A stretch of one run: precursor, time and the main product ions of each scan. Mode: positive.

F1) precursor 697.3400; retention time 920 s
# m/z	Rel. Int.
95.0837	44
109.1011	50
191.1792	61
269.2178	42
273.2677	48
291.2627	44
343.0799	88
371.0767	431
371.1510	43
372.0846	150
389.0928	465
390.1028	44
496.5597	42
679.3548	999
679.5914	45
680.3580	466
680.5211	69
681.3428	97

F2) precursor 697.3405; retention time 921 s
# m/z	Rel. Int.
69.0696	28
107.0868	25
109.1032	29
289.2577	30
343.0859	48
344.0893	31
357.2419	27
371.0811	371
372.0785	68
389.0838	300
389.1890	25
390.0949	88
679.3455	999
679.5967	29
680.3527	514
680.5695	35
681.3484	92
682.3488	25

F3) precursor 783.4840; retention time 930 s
# m/z	Rel. Int.
135.1149	110
149.1324	132
269.2250	434
271.2455	319
287.2359	999
288.2347	178
291.2655	161
305.2475	525
306.2500	130
357.2355	114
375.2542	611
376.2546	188
441.2184	122
443.2419	339
444.2556	109
459.2297	118
461.2495	147
765.4865	148

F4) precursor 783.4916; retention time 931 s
# m/z	Rel. Int.
149.1311	186
177.1614	137
269.2243	532
271.2392	465
287.2385	999
288.2353	354
305.2459	476
339.2375	225
375.2541	818
376.2533	257
443.2398	416
444.2414	143
461.2523	239
461.3327	134
747.4896	243
748.4919	162
765.4952	239
766.4739	170

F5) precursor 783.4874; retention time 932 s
# m/z	Rel. Int.
109.1032	173
135.1197	120
149.1329	122
269.2277	414
271.2445	264
287.2379	999
288.2368	165
305.2485	390
306.2476	123
339.2299	136
357.2397	284
375.2551	492
376.2534	183
443.2411	350
461.2438	278
747.4862	171
765.5059	144
766.4991	122

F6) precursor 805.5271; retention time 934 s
# m/z	Rel. Int.
81.0684	141
109.1010	205
191.1801	165
217.1960	112
271.2457	297
272.2443	128
273.2555	424
274.2525	141
291.2671	938
292.2752	361
375.2514	999
376.2508	162
443.2362	161
461.2527	251
479.2631	243
479.3511	113
751.5413	151
769.5317	126

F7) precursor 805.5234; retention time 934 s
# m/z	Rel. Int.
81.0696	110
95.0851	143
109.1007	169
123.1154	122
135.1153	137
163.1492	151
177.1645	134
271.2411	411
273.2571	421
291.2674	999
292.2776	203
375.2539	919
376.2582	200
461.2465	191
462.2567	112
479.2604	270
751.5190	146
769.5164	114

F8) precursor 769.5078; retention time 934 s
# m/z	Rel. Int.
81.0691	189
95.0848	205
109.0997	339
123.1212	183
135.1167	196
137.1322	129
149.1301	158
163.1494	233
203.1825	137
271.2454	418
273.2598	366
291.2686	999
292.2733	323
339.2294	188
357.2374	290
375.2535	697
376.2563	164
443.2411	193

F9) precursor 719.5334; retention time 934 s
# m/z	Rel. Int.
95.0843	118
109.1059	105
123.1183	133
135.1166	126
271.2385	185
273.2563	444
289.2544	346
291.2693	999
292.2753	168
339.2362	108
357.2372	149
375.2504	400
376.2524	105
393.2590	273
394.2750	106
665.5137	181
666.5165	132
683.5147	101

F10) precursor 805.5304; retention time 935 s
# m/z	Rel. Int.
95.0869	80
109.1025	121
135.1205	89
149.1300	120
163.1465	138
271.2424	296
273.2563	366
291.2679	999
292.2737	204
357.2438	104
375.2523	909
376.2611	164
443.2416	112
461.2484	231
479.2634	315
480.2630	91
751.5122	110
769.5341	103

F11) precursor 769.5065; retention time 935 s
# m/z	Rel. Int.
95.0850	220
109.1028	208
111.1175	107
123.1169	306
135.1173	182
149.1310	154
163.1478	209
177.1656	107
189.1618	97
271.2419	382
273.2542	349
291.2672	999
292.2724	231
357.2470	208
375.2509	723
376.2532	216
443.2400	181
461.2515	233

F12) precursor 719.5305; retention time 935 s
# m/z	Rel. Int.
81.0684	100
109.1008	186
137.1325	134
149.1331	124
163.1519	96
177.1651	103
271.2372	231
273.2611	343
289.2496	295
291.2674	999
292.2711	304
339.2325	122
357.2402	209
375.2515	542
376.2554	196
393.2631	342
665.5087	160
683.5208	99

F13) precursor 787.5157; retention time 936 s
# m/z	Rel. Int.
95.0852	247
109.1018	201
123.1186	207
137.1317	135
149.1332	202
163.1471	301
177.1645	134
271.2404	365
273.2555	455
274.2578	132
291.2677	942
292.2755	260
339.2332	202
357.2461	173
375.2540	999
376.2628	260
443.2487	172
461.2647	152

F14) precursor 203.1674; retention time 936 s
# m/z	Rel. Int.
67.0549	199
69.0691	198
77.0428	82
79.0568	180
81.0699	283
91.0529	254
93.0699	157
95.0853	199
105.0695	999
106.0774	73
107.0845	235
109.1007	179
119.0858	289
121.1013	87
123.1183	106
133.1024	282
135.1113	85
147.1220	244

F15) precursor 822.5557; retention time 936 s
# m/z	Rel. Int.
81.0662	100
95.0872	140
109.1017	98
123.1188	116
163.1477	93
271.2480	250
273.2562	359
289.2443	103
291.2667	999
292.2720	198
375.2533	801
376.2570	186
377.2633	98
461.2540	243
479.2634	336
480.2740	152
769.5270	646
770.5335	294

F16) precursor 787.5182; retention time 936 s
# m/z	Rel. Int.
95.0853	138
109.1029	130
123.1172	125
135.1180	108
149.1295	172
163.1482	235
177.1616	141
271.2420	400
273.2562	371
291.2697	958
292.2711	191
339.2286	191
357.2400	155
375.2542	999
376.2579	231
443.2548	147
461.2502	258
479.2635	176

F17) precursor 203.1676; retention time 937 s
# m/z	Rel. Int.
67.0531	108
79.0528	123
81.0697	403
91.0538	232
93.0708	230
95.0849	272
105.0711	999
107.0853	129
109.1021	257
119.0859	519
121.0978	96
123.1159	97
133.1017	583
134.1028	96
145.1019	116
147.1196	258
159.1135	105
161.1372	144

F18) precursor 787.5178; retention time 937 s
# m/z	Rel. Int.
95.0859	205
109.1007	204
123.1163	140
135.1166	148
149.1320	202
163.1475	166
271.2404	385
273.2592	516
291.2693	783
292.2725	216
339.2231	133
357.2396	202
375.2523	999
376.2538	267
443.2430	137
461.2548	211
462.2522	132
479.2650	116

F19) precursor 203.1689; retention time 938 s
# m/z	Rel. Int.
69.0719	218
79.0516	129
81.0710	173
91.0531	214
93.0704	211
95.0849	354
105.0693	999
106.0738	196
107.0847	153
109.0978	105
119.0842	626
121.1013	117
131.0842	126
133.1016	530
135.1161	104
147.1149	258
147.1454	103
161.1293	90

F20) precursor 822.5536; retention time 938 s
# m/z	Rel. Int.
149.1304	125
271.2443	308
272.2412	102
273.2639	308
274.2619	103
291.2688	999
292.2743	280
357.2371	117
375.2518	974
376.2586	254
461.2538	214
479.2639	440
479.3507	106
480.2770	116
751.5052	190
769.5361	508
770.5286	327
771.5072	111

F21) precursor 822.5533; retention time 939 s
# m/z	Rel. Int.
123.1135	113
137.1316	128
163.1483	131
271.2368	272
271.2945	143
273.2602	224
291.2679	936
292.2738	383
357.2412	197
375.2549	999
376.2585	271
461.2456	185
479.2619	467
480.2639	119
751.5296	162
769.5207	698
770.5370	285
771.5233	134

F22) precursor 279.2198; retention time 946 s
# m/z	Rel. Int.
65.0380	52
67.0543	999
69.0680	52
79.0534	166
81.0702	907
82.0765	59
83.0851	63
93.0678	98
95.0845	880
96.0867	205
105.0685	69
107.0863	156
109.0985	140
121.1044	99
131.0788	79
173.1346	52

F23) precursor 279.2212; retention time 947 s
# m/z	Rel. Int.
65.0375	92
67.0531	485
79.0532	84
81.0693	999
82.0725	103
85.0968	40
93.0676	141
95.0857	701
105.0639	36
107.0869	81
109.1003	192
113.1153	39
121.0986	103
123.0904	83
123.1163	206
135.1143	37
137.1313	40
149.1317	38

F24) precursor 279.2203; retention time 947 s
# m/z	Rel. Int.
67.0550	897
68.0611	86
79.0528	197
81.0691	946
83.0841	103
93.0686	92
95.0865	999
96.0936	67
97.0995	83
107.0855	108
109.1005	311
113.0628	61
121.1051	111
123.1177	108
131.0838	98
135.1164	61
137.1346	56
145.1066	61

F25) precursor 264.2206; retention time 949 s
# m/z	Rel. Int.
60.0440	122
69.0678	53
79.0523	53
81.0691	290
93.0707	190
95.0846	155
97.1028	46
107.0837	72
109.1015	101
121.1014	999
122.1037	116
123.1196	41
133.0943	44
135.1162	100
149.1305	212
150.1380	29
205.1983	80
206.1914	31

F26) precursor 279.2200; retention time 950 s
# m/z	Rel. Int.
67.0551	940
69.0660	78
79.0536	162
81.0698	852
83.0852	62
93.0706	123
95.0853	999
97.0958	51
107.0850	153
109.1016	317
119.0861	57
121.1013	101
123.1217	177
135.0814	72
135.1149	55
149.1261	94
159.1211	83
237.2003	57

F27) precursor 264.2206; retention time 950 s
# m/z	Rel. Int.
60.0456	91
67.0549	36
69.0720	35
77.0357	22
79.0545	41
81.0688	384
93.0708	166
95.0852	120
107.0861	72
109.1014	113
121.1008	999
122.1042	115
123.1150	80
135.1166	80
149.1345	269
163.1540	29
205.1949	129
206.1960	31

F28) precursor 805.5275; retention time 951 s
# m/z	Rel. Int.
95.0857	153
109.1021	113
123.1168	110
135.1172	113
163.1467	99
271.2412	244
273.2575	488
274.2621	120
291.2681	999
292.2730	229
339.2321	93
357.2440	171
375.2540	851
376.2566	232
443.2420	154
461.2533	269
479.2656	297
769.5312	100

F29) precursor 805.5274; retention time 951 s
# m/z	Rel. Int.
109.1001	189
135.1166	111
149.1368	126
163.1488	171
177.1655	119
271.2404	253
273.2577	511
291.2666	999
292.2707	250
357.2432	178
375.2536	866
376.2542	253
443.2422	165
461.2545	291
479.2585	235
480.2675	122
751.5104	198
769.5253	129

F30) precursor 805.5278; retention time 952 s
# m/z	Rel. Int.
109.1023	155
123.1173	114
149.1330	119
177.1645	135
271.2442	335
273.2564	512
274.2604	110
291.2682	999
292.2703	229
357.2420	151
375.2555	847
376.2541	208
443.2439	149
461.2513	298
462.2570	120
479.2667	213
751.5201	154
769.5201	153

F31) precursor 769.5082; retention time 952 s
# m/z	Rel. Int.
95.0859	295
109.1001	259
121.1002	185
123.1193	249
137.1318	177
149.1312	335
163.1486	268
177.1626	223
271.2421	480
273.2541	603
291.2706	999
292.2723	204
339.2286	372
357.2395	407
375.2509	821
376.2567	332
443.2421	447
461.2565	305

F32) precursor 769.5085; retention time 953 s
# m/z	Rel. Int.
81.0691	194
95.0857	238
109.1009	300
123.1166	170
137.1307	183
149.1376	165
163.1504	223
177.1648	164
271.2392	351
273.2588	499
291.2667	999
292.2714	241
339.2311	355
357.2443	306
375.2520	821
376.2542	177
443.2435	437
461.2487	201

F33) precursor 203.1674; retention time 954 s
# m/z	Rel. Int.
67.0541	160
69.0684	142
79.0537	198
81.0712	297
91.0545	377
93.0695	300
95.0849	245
105.0703	999
106.0734	84
107.0855	221
109.1009	186
119.0859	391
121.1009	270
131.0861	99
133.1018	245
145.1026	116
147.1174	505
161.1346	171

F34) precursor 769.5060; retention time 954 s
# m/z	Rel. Int.
95.0856	326
109.1014	283
123.1173	226
135.1166	206
149.1330	412
163.1483	250
177.1636	207
271.2466	364
272.2430	153
273.2592	453
291.2700	999
292.2722	175
339.2329	349
357.2423	307
375.2504	975
376.2572	360
443.2451	390
461.2576	258

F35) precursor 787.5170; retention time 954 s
# m/z	Rel. Int.
95.0860	162
109.1020	191
123.1182	147
135.1159	128
149.1314	306
163.1500	127
177.1680	171
271.2420	358
273.2581	532
291.2699	751
292.2693	243
307.2633	231
357.2472	172
375.2539	999
376.2549	249
443.2434	232
461.2588	346
479.2782	210

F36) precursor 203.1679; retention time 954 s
# m/z	Rel. Int.
67.0543	131
69.0707	154
79.0530	210
81.0703	277
91.0549	386
93.0696	239
95.0858	282
105.0699	999
106.0748	83
107.0866	178
109.1022	230
119.0859	547
121.1014	187
131.0850	91
133.1017	413
145.1002	118
147.1166	619
161.1319	155

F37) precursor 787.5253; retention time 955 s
# m/z	Rel. Int.
81.0712	131
109.1018	250
135.1187	233
137.1319	251
149.1351	135
163.1463	200
177.1623	130
271.2395	446
273.2574	629
274.2543	130
291.2681	999
292.2671	316
339.2294	142
357.2414	267
375.2521	984
376.2586	310
443.2390	319
461.2545	305

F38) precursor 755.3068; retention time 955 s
# m/z	Rel. Int.
199.1484	39
203.1753	40
269.2285	67
287.2368	128
288.2467	49
347.0751	999
347.1749	65
348.0735	249
391.2440	41
465.2935	45
633.4744	39
681.6263	40
693.3176	47
737.3201	729
737.4197	182
737.5443	80
738.3336	259
739.3474	93

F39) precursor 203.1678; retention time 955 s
# m/z	Rel. Int.
67.0542	198
69.0693	118
79.0541	202
81.0698	288
91.0545	442
93.0701	222
95.0860	255
105.0702	999
106.0736	86
107.0855	147
109.1005	169
119.0857	511
121.1010	154
133.1015	411
145.1014	118
147.1168	536
148.1217	76
161.1331	157

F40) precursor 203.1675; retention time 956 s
# m/z	Rel. Int.
67.0539	182
69.0693	111
79.0540	171
81.0695	253
91.0543	449
93.0698	198
95.0857	287
105.0703	999
106.0737	72
107.0859	152
109.1012	200
119.0856	530
121.1013	126
131.0861	97
133.1012	380
145.1013	111
147.1172	509
161.1331	139

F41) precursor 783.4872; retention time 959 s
# m/z	Rel. Int.
109.0977	142
123.1198	142
149.1305	131
269.2279	727
270.2288	254
271.2395	238
287.2361	999
288.2306	211
305.2436	219
307.2787	154
339.2326	168
357.2458	167
375.2555	365
376.2610	128
409.2641	477
443.2524	214
461.2503	129
765.5037	152

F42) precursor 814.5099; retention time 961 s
# m/z	Rel. Int.
287.2324	50
301.2136	43
323.2551	110
324.2626	73
335.1876	47
379.2070	47
397.0353	67
397.2196	999
398.2289	286
398.4580	45
589.4834	43
645.4144	49
719.4587	46
753.9083	49
781.5668	47

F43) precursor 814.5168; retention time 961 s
# m/z	Rel. Int.
95.1055	41
323.2585	105
391.2717	42
397.2191	999
398.2307	334
407.2326	49
812.4760	40

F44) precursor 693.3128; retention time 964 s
# m/z	Rel. Int.
93.1037	57
199.1506	59
263.1879	55
269.2331	57
311.2743	60
312.2332	56
343.0879	162
371.0762	343
371.1604	76
372.0680	220
389.0877	143
527.2642	65
657.2880	65
657.3527	69
675.3127	999
676.3145	586
677.3088	86
677.4307	105

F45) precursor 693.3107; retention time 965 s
# m/z	Rel. Int.
163.1528	29
269.2317	65
343.0873	92
371.0716	465
372.0782	106
389.0878	166
390.0908	70
390.1357	35
657.2488	37
657.2974	47
675.3167	999
676.3138	420
677.3261	118

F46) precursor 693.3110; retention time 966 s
# m/z	Rel. Int.
269.2292	52
343.0805	133
344.1701	21
371.0809	407
372.0768	86
373.0918	25
389.0902	115
390.0943	45
657.2965	38
658.3148	25
675.3124	999
676.3163	424
676.5178	27
677.3150	131
678.3160	32

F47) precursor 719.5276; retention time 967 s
# m/z	Rel. Int.
109.1020	300
123.1169	181
135.1163	175
137.1334	144
149.1339	197
163.1505	175
177.1640	116
271.2466	120
273.2630	498
289.2628	129
291.2681	999
292.2681	272
357.2520	146
375.2534	444
393.2661	417
665.5157	192
683.5312	275
684.5466	126

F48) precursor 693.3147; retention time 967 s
# m/z	Rel. Int.
95.0808	25
163.1443	29
213.1654	27
269.2288	57
270.2368	26
287.2360	25
343.0778	123
371.0758	503
372.0790	114
373.0920	25
389.0869	201
390.0847	25
390.1272	39
657.3024	38
675.3177	999
676.3170	422
676.5346	46
677.3223	146

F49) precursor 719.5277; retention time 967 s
# m/z	Rel. Int.
109.1058	122
123.1162	122
135.1173	129
149.1320	183
163.1487	181
177.1643	106
271.2443	132
273.2556	379
289.2544	139
291.2675	999
292.2721	248
339.2348	106
357.2444	166
375.2502	402
393.2649	239
665.5243	154
666.5000	102
683.5217	195

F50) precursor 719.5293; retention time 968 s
# m/z	Rel. Int.
81.0717	107
109.1021	138
123.1190	126
137.1316	153
149.1358	193
163.1483	115
271.2366	122
273.2566	464
274.2615	154
289.2552	133
291.2668	999
292.2710	269
357.2409	244
375.2511	523
376.2589	133
393.2636	286
665.5059	200
683.5278	240

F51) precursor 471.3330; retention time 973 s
# m/z	Rel. Int.
121.1017	716
133.1029	469
135.1215	584
166.1713	486
189.1580	999
201.1674	531
207.1690	539
220.1685	442
221.1500	433
235.1719	787
235.2214	433
270.1968	478
272.2067	433
381.2263	504
425.3460	486
437.3318	460

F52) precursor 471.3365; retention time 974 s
# m/z	Rel. Int.
119.0906	272
120.0817	286
133.1080	398
135.1123	580
149.1401	238
153.1292	212
175.1484	307
177.1611	303
190.1655	294
208.1788	277
211.2262	221
217.1703	246
227.1713	216
235.1717	999
271.2101	251
285.2251	268
425.3235	238
427.3626	234

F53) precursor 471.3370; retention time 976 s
# m/z	Rel. Int.
97.1011	217
133.0932	271
147.1154	229
149.1329	404
173.1299	217
175.1447	297
189.1600	431
189.2129	213
201.1674	336
203.2301	213
215.1852	446
235.1666	999
375.2307	271
407.3483	267
409.3650	263
425.3439	568
427.3605	904
437.3361	339

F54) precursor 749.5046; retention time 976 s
# m/z	Rel. Int.
121.0993	54
175.1570	55
269.2256	282
270.2276	81
271.2432	63
287.2341	999
288.2399	181
305.2455	377
306.2530	133
391.2512	155
677.4769	725
678.4826	298
679.4682	84
695.4796	343
696.4963	186
697.5087	113
713.4952	56
715.5192	58

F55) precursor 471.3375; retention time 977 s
# m/z	Rel. Int.
81.0688	50
92.0547	48
107.0846	45
125.0684	44
175.1625	45
189.1624	65
190.1630	49
201.1628	43
207.1768	42
215.1744	79
217.1664	56
235.1788	62
236.1708	44
318.2693	49
425.3443	51
427.3550	106
453.3388	47
471.3420	999

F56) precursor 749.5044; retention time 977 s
# m/z	Rel. Int.
109.1002	53
259.2373	64
269.2268	351
270.2339	55
287.2363	999
288.2436	173
305.2456	538
306.2506	119
391.2490	186
659.4526	54
677.4771	830
678.4828	384
679.4719	92
695.4893	613
696.5092	285
697.4971	75
713.4805	62
714.4916	84

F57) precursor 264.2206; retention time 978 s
# m/z	Rel. Int.
60.0447	178
69.0689	83
79.0537	182
81.0695	415
93.0715	102
107.0902	99
109.1040	104
121.1017	999
122.1019	112
123.1205	83
135.1164	115
147.1276	74
149.1323	442
150.1404	68
175.1658	69
203.1987	57
205.2247	67
210.1026	61

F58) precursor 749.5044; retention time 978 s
# m/z	Rel. Int.
259.2437	64
269.2263	397
270.2274	98
287.2362	999
288.2417	245
289.2528	43
305.2477	471
306.2483	109
391.2483	180
392.2514	57
659.4644	63
677.4764	722
678.4796	319
679.4849	104
695.4858	529
696.4846	280
697.4896	64
713.5056	61

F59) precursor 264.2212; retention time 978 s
# m/z	Rel. Int.
60.0457	95
67.0535	74
69.0691	65
79.0513	96
81.0706	297
83.0866	56
93.0726	188
95.0841	260
97.0919	56
107.0827	174
109.0998	181
121.1018	999
122.1036	132
123.1164	63
135.1180	116
147.1200	73
149.1347	392
205.1902	167

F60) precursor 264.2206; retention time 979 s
# m/z	Rel. Int.
60.0482	69
69.0702	47
79.0546	64
81.0697	346
91.0538	51
93.0689	226
95.0849	158
107.0827	168
109.1037	80
119.0849	40
121.1021	999
122.1044	91
123.1217	61
135.1163	122
147.1316	49
149.1337	190
150.1387	37
205.1942	125

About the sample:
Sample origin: Eremophila mirabilis
Instrument: micrOTOF-Q II
This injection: setting: eremean; material: leaf extract; phylogenetic clade: h11
Dataset: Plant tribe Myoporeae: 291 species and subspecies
